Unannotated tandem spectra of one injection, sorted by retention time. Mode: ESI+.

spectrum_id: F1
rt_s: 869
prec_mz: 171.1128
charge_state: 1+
mz_values: [55.054,57.057,72.045,84.080,89.071,108.080,111.092,125.108,154.085,171.113]
intensity_values: [4,9,20,11,8,11,12,100,3,85]

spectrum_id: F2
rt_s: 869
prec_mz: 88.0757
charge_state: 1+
mz_values: [53.039,70.065,71.049,88.075]
intensity_values: [3,73,7,100]

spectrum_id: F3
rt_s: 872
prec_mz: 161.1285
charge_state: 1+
mz_values: [58.066,69.033,70.065,87.044,98.060,126.091,143.119,144.103,161.128]
intensity_values: [27,6,12,21,46,100,6,22,5]

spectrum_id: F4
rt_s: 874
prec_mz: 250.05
mz_values: [58.066,58.995,112.022,140.016,160.967,186.022,204.031,250.052]
intensity_values: [100,16,16,4,5,27,6,5]

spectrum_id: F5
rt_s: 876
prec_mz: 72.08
mz_values: [55.055,56.050,57.058,72.081]
intensity_values: [20,1,13,100]

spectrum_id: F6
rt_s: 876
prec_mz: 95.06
mz_values: [53.998,54.034,68.050,95.060]
intensity_values: [100,41,22,74]

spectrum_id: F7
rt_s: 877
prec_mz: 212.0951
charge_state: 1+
mz_values: [53.002,58.065,59.050,72.081,88.076,90.091,123.011,141.021,168.068,212.096]
intensity_values: [2,14,3,11,3,8,11,1,4,100]

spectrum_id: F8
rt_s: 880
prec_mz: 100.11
mz_values: [55.055,72.081,83.086,100.112]
intensity_values: [53,28,28,100]

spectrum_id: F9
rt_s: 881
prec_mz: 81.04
mz_values: [53.998,54.034,56.965,74.096]
intensity_values: [41,100,7,31]

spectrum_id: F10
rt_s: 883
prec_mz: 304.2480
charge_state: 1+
mz_values: [53.003,55.055,69.070,83.086,111.116,199.169]
intensity_values: [5,11,76,3,100,12]

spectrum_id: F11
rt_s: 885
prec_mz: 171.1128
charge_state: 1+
mz_values: [55.055,57.057,72.044,84.081,89.071,108.080,111.092,113.108,125.108,171.113]
intensity_values: [10,10,25,9,13,12,11,3,100,86]

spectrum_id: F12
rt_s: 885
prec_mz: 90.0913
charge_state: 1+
mz_values: [57.057,70.065,72.081,73.084,90.091]
intensity_values: [2,10,100,4,52]

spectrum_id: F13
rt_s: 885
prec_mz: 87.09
mz_values: [53.039,70.065,70.916,82.932,87.092]
intensity_values: [8,100,3,4,18]

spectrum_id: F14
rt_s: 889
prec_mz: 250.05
mz_values: [58.066,58.995,82.029,86.989,100.039,112.022,140.016,186.021,204.033,250.052]
intensity_values: [100,22,3,4,4,23,14,51,21,7]

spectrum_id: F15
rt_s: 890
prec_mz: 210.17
mz_values: [57.034,59.049,62.041,89.037,117.092,168.076,193.145]
intensity_values: [4,100,4,3,30,4,17]

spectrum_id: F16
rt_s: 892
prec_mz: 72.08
mz_values: [53.039,55.055,56.050,57.058,69.013,72.081]
intensity_values: [1,24,1,15,1,100]

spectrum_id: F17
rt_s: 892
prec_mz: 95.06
mz_values: [53.998,54.034,68.050,95.060]
intensity_values: [100,42,12,73]

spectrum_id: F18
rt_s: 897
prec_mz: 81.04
mz_values: [53.998,54.034,55.066]
intensity_values: [22,100,4]

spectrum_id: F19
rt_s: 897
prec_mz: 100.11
mz_values: [52.972,55.055,72.081,83.086,100.112]
intensity_values: [6,45,28,12,100]

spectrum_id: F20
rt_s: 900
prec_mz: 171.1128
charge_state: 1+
mz_values: [55.055,57.057,72.045,84.081,89.071,108.080,111.092,125.107,154.087,171.113]
intensity_values: [5,5,26,5,13,10,14,100,3,83]

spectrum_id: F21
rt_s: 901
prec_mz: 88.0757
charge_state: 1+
mz_values: [53.003,53.039,58.066,70.065,71.049,74.096,88.076]
intensity_values: [2,2,1,54,2,7,100]

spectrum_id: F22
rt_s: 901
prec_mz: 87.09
mz_values: [53.039,58.065,70.065,87.092]
intensity_values: [9,4,100,20]

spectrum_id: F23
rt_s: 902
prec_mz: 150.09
mz_values: [72.051,80.050,86.060,92.050,107.073,139.880,150.091]
intensity_values: [2,3,2,11,100,3,57]

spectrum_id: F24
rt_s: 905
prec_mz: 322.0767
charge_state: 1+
mz_values: [56.050,68.998,84.045,130.050,166.051,176.034,194.044,212.056,240.048,258.062]
intensity_values: [37,16,100,24,11,12,36,45,45,21]

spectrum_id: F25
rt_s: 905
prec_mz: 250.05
mz_values: [58.066,143.008,145.886,160.967,234.946,250.051]
intensity_values: [100,4,3,17,4,24]

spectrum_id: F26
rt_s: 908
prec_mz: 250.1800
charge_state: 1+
mz_values: [58.065,121.065,160.967,250.180]
intensity_values: [100,5,21,36]

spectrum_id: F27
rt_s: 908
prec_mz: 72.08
mz_values: [55.055,56.050,57.058,64.824,72.081]
intensity_values: [28,2,13,1,100]

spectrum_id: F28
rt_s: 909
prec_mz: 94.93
mz_values: [53.998,54.034,68.050,94.930]
intensity_values: [43,19,4,100]

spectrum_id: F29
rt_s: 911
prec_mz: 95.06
mz_values: [53.998,54.034,68.050,95.060]
intensity_values: [100,54,6,68]

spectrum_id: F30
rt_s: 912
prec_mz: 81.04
mz_values: [53.998,54.034,74.098]
intensity_values: [12,100,5]

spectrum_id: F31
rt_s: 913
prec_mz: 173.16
mz_values: [51.817,70.748,72.370,77.813,82.818,86.097,140.519,156.139]
intensity_values: [5,6,5,6,6,100,7,24]

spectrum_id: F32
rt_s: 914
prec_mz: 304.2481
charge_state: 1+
mz_values: [53.003,55.055,69.070,83.085,111.116,199.169]
intensity_values: [5,9,69,2,100,13]

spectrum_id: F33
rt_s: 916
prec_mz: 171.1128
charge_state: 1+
mz_values: [55.055,57.058,72.044,83.085,84.081,89.071,108.080,111.092,125.108,171.113]
intensity_values: [10,6,25,3,11,18,10,21,90,100]

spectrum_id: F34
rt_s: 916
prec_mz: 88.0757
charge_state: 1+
mz_values: [53.039,70.065,71.049,71.068,85.936,88.075]
intensity_values: [3,59,3,2,2,100]

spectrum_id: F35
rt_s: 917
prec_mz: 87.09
mz_values: [53.039,58.065,70.065,87.092]
intensity_values: [14,4,100,15]

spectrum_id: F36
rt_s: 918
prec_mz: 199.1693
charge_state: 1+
mz_values: [53.003,55.055,69.070,83.086,111.116,158.155,171.090,179.129]
intensity_values: [9,14,100,2,62,2,4,2]

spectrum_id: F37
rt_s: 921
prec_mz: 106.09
mz_values: [58.066,60.045,70.065,88.075,106.087]
intensity_values: [7,6,100,96,85]

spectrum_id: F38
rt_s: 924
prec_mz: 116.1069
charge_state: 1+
mz_values: [58.066,59.073,84.081,116.107]
intensity_values: [43,22,2,100]

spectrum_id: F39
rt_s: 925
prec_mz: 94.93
mz_values: [53.998,54.034,68.050,94.930]
intensity_values: [30,17,12,100]

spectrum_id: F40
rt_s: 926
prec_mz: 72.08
mz_values: [55.055,56.050,57.058,59.690,65.081,72.081]
intensity_values: [28,2,12,1,1,100]

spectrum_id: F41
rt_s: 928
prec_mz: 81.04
mz_values: [53.998,54.034]
intensity_values: [12,100]

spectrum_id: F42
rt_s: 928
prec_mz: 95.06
mz_values: [53.998,54.034,68.050,95.060]
intensity_values: [100,48,13,77]

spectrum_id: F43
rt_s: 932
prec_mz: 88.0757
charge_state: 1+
mz_values: [60.081,70.065,71.049,71.068,71.975,88.075]
intensity_values: [2,63,3,3,1,100]

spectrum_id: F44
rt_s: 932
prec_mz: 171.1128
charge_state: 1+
mz_values: [55.054,57.057,72.045,83.085,89.071,108.080,111.092,113.107,125.108,171.113]
intensity_values: [11,11,30,9,13,5,18,5,100,100]

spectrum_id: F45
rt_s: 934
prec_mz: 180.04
mz_values: [56.965,97.991,105.033,116.002,134.012]
intensity_values: [100,9,11,15,3]

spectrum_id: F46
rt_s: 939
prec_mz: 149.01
mz_values: [59.049,62.929,73.064,125.998]
intensity_values: [12,35,31,100]

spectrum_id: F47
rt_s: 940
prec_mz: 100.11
mz_values: [55.055,69.033,72.080,100.112]
intensity_values: [28,5,24,100]

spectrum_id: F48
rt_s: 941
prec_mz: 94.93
mz_values: [53.998,54.034,84.075,94.929]
intensity_values: [22,16,3,100]

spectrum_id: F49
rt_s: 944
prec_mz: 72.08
mz_values: [55.055,56.050,57.058,72.081]
intensity_values: [24,1,18,100]

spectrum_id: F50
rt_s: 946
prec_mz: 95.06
mz_values: [53.998,54.034,68.050,95.060]
intensity_values: [93,45,9,100]

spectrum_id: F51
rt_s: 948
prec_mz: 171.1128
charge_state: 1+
mz_values: [55.055,57.058,72.044,84.081,89.071,108.080,111.092,125.107,163.898,171.113]
intensity_values: [5,3,24,10,13,11,19,100,3,89]

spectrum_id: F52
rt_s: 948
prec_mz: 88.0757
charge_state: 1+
mz_values: [53.003,53.039,60.081,70.065,71.049,71.068,88.076]
intensity_values: [2,2,2,57,2,2,100]

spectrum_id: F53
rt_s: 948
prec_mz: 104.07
mz_values: [58.066,62.060,95.899]
intensity_values: [100,62,7]

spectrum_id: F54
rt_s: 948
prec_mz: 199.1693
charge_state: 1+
mz_values: [53.002,55.055,67.054,69.070,70.065,83.085,84.081,111.116,171.088,179.129]
intensity_values: [9,16,3,100,3,3,3,73,3,3]

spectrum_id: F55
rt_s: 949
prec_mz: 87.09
mz_values: [50.078,53.039,58.065,70.065,87.092]
intensity_values: [2,14,4,100,15]

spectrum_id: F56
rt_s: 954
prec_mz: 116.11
mz_values: [58.066,59.073,70.065,72.080,84.081,101.084,116.107]
intensity_values: [45,21,2,2,1,1,100]

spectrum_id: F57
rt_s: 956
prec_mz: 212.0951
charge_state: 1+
mz_values: [53.002,58.065,59.050,72.081,88.075,90.091,123.011,141.021,168.068,212.096]
intensity_values: [2,17,3,12,4,8,14,1,4,100]

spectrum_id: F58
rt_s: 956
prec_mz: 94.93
mz_values: [53.998,54.034,68.050,94.929]
intensity_values: [44,25,4,100]

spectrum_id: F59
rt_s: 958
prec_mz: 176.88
mz_values: [84.081,85.084,86.087,131.089,132.091]
intensity_values: [100,43,31,13,32]

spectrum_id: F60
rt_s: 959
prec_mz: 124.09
mz_values: [54.020,83.061,92.901,94.130,114.075,124.087]
intensity_values: [5,15,6,7,7,100]

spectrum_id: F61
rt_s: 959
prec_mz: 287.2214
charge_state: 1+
mz_values: [53.003,55.055,69.070,83.085,100.075,111.116,172.793,247.802]
intensity_values: [7,14,96,3,3,100,4,4]

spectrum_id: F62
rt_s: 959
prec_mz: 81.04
mz_values: [53.998,54.034]
intensity_values: [27,100]

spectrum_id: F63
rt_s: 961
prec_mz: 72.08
mz_values: [55.055,57.057,58.898,59.106,62.243,67.383,72.081]
intensity_values: [30,15,1,1,1,1,100]

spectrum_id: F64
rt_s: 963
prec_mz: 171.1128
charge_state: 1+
mz_values: [55.055,57.057,72.044,83.086,84.081,89.071,108.081,111.091,125.107,171.113]
intensity_values: [10,10,29,3,9,9,9,16,100,82]

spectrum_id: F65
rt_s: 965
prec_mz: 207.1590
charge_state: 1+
mz_values: [55.054,57.070,83.971,89.059,101.096,124.088,128.071,133.086,151.096,165.113]
intensity_values: [8,33,4,100,22,7,4,8,16,6]

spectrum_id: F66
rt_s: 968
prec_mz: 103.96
mz_values: [50.931,58.066,60.081,62.060]
intensity_values: [5,100,8,36]

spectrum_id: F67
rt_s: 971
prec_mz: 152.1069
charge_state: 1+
mz_values: [65.039,69.070,80.050,92.050,107.073,108.080,110.060,120.081,134.096,152.107]
intensity_values: [4,4,4,14,63,16,24,5,17,100]

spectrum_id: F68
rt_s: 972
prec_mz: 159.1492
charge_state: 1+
mz_values: [55.055,60.081,72.044,83.049,86.097,100.075,142.123,159.149]
intensity_values: [24,17,10,100,16,77,5,38]

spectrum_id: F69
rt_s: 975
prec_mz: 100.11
mz_values: [55.055,72.080,83.049,83.085,100.112]
intensity_values: [27,12,7,11,100]

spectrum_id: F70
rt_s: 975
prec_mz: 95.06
mz_values: [53.998,54.034,68.050,72.002,95.060]
intensity_values: [100,50,8,5,64]

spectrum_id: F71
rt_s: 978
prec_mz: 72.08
mz_values: [51.531,54.640,55.055,57.058,61.234,72.081]
intensity_values: [1,1,32,15,1,100]

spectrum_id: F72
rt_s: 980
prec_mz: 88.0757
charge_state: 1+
mz_values: [53.003,53.039,57.045,60.081,70.065,71.049,71.061,88.075]
intensity_values: [1,2,2,1,62,4,7,100]

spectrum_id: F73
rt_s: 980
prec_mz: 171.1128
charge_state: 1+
mz_values: [55.055,57.058,72.044,83.085,84.080,89.071,108.080,111.092,125.108,171.113]
intensity_values: [9,5,28,3,9,12,11,17,100,81]

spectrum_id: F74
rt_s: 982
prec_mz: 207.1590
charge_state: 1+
mz_values: [55.054,57.070,89.060,94.132,101.096,124.088,133.086,165.115]
intensity_values: [7,25,100,3,18,6,6,5]

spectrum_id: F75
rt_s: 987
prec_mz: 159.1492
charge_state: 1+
mz_values: [55.054,60.081,72.045,83.049,86.096,100.075,159.150]
intensity_values: [26,16,8,100,3,73,29]

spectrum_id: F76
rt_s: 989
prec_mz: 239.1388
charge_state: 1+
mz_values: [56.050,67.054,84.081,92.050,105.033,110.060,130.087,239.137]
intensity_values: [5,6,100,4,4,50,41,30]

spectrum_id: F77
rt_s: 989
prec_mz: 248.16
mz_values: [80.045,186.090,214.123,215.131,233.142,233.163]
intensity_values: [2,100,33,6,48,3]

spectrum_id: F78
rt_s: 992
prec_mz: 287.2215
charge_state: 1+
mz_values: [53.003,55.054,69.070,70.068,111.116,198.120]
intensity_values: [5,19,100,2,99,3]

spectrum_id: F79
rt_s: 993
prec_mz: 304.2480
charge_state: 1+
mz_values: [53.002,55.054,69.070,83.085,111.116,199.169]
intensity_values: [5,13,75,3,100,12]

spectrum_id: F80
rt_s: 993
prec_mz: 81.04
mz_values: [53.998,54.034]
intensity_values: [17,100]

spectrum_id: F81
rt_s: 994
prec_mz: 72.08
mz_values: [53.002,53.106,54.555,55.055,56.050,57.058,68.166,72.081]
intensity_values: [1,1,1,25,1,14,1,100]

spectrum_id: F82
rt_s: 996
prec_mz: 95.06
mz_values: [53.998,54.019,54.034,68.050,95.060]
intensity_values: [100,6,44,9,90]

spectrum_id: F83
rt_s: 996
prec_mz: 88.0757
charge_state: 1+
mz_values: [53.002,53.039,60.081,70.065,71.049,71.061,71.068,74.096,74.100,88.075]
intensity_values: [1,2,2,66,3,2,1,9,2,100]

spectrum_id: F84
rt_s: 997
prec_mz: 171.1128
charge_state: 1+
mz_values: [55.054,57.057,72.044,83.086,84.081,89.071,108.080,111.092,125.108,171.113]
intensity_values: [4,5,26,9,5,5,12,18,100,93]

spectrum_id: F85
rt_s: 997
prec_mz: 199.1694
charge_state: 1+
mz_values: [53.002,55.054,69.070,83.086,111.116,158.155,171.088]
intensity_values: [10,15,100,3,71,2,2]

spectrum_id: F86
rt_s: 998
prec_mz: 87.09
mz_values: [53.039,58.065,70.065,79.057,87.092]
intensity_values: [12,5,100,2,13]

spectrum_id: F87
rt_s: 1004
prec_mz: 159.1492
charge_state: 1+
mz_values: [55.055,60.081,72.045,83.049,100.075,159.150]
intensity_values: [25,17,7,100,80,31]

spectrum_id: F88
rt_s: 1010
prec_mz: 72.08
mz_values: [55.055,56.050,57.058,72.081]
intensity_values: [18,1,12,100]

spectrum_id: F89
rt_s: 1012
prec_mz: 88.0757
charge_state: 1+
mz_values: [53.003,70.065,71.049,71.068,88.075]
intensity_values: [2,56,3,2,100]

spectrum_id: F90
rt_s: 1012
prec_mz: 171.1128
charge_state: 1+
mz_values: [55.055,57.058,72.044,83.086,84.081,89.071,108.080,111.092,125.108,171.113]
intensity_values: [9,10,27,4,5,15,12,20,100,81]

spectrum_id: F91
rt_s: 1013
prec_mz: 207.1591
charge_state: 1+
mz_values: [55.054,57.070,64.052,89.060,101.096,107.070,124.088,133.086,145.122,151.096]
intensity_values: [9,39,5,100,22,5,6,9,8,12]

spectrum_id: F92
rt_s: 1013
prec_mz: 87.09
mz_values: [53.039,53.936,58.065,70.065,87.092]
intensity_values: [13,2,5,100,14]

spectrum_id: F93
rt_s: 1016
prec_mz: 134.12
mz_values: [60.081,71.068,72.081,117.074,134.118]
intensity_values: [13,9,32,6,100]

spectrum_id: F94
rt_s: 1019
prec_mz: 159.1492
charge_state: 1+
mz_values: [55.054,60.081,72.045,83.049,100.075,159.150]
intensity_values: [25,17,9,100,71,25]

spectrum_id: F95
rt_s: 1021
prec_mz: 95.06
mz_values: [53.998,54.034,68.050,95.060]
intensity_values: [100,39,9,61]

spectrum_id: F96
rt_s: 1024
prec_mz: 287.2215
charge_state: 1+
mz_values: [53.003,55.055,69.070,111.117]
intensity_values: [5,20,99,100]

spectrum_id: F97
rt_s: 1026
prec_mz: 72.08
mz_values: [53.039,55.055,56.050,57.058,64.069,64.920,72.081]
intensity_values: [1,22,1,12,1,1,100]

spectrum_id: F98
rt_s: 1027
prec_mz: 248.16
mz_values: [168.080,169.089,176.072,186.091,187.099,214.123,215.131,232.133,233.140]
intensity_values: [5,2,2,100,3,32,7,3,46]

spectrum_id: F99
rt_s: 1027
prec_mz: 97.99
mz_values: [56.965,60.516,70.065,71.375,85.415]
intensity_values: [100,7,46,7,8]

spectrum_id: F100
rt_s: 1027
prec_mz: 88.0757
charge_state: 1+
mz_values: [53.039,58.065,60.081,70.065,71.049,88.076]
intensity_values: [2,2,2,66,7,100]

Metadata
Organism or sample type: Homo sapiens
Acquired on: Q Exactive
Sample: clinical group: resistant hypertension patients; smoking: ExSmoker; method: pHILIC, Q Exactive, positive mode MS/MS; material: urine; extract: chloroform/methanol/water (1:3:1)
Study: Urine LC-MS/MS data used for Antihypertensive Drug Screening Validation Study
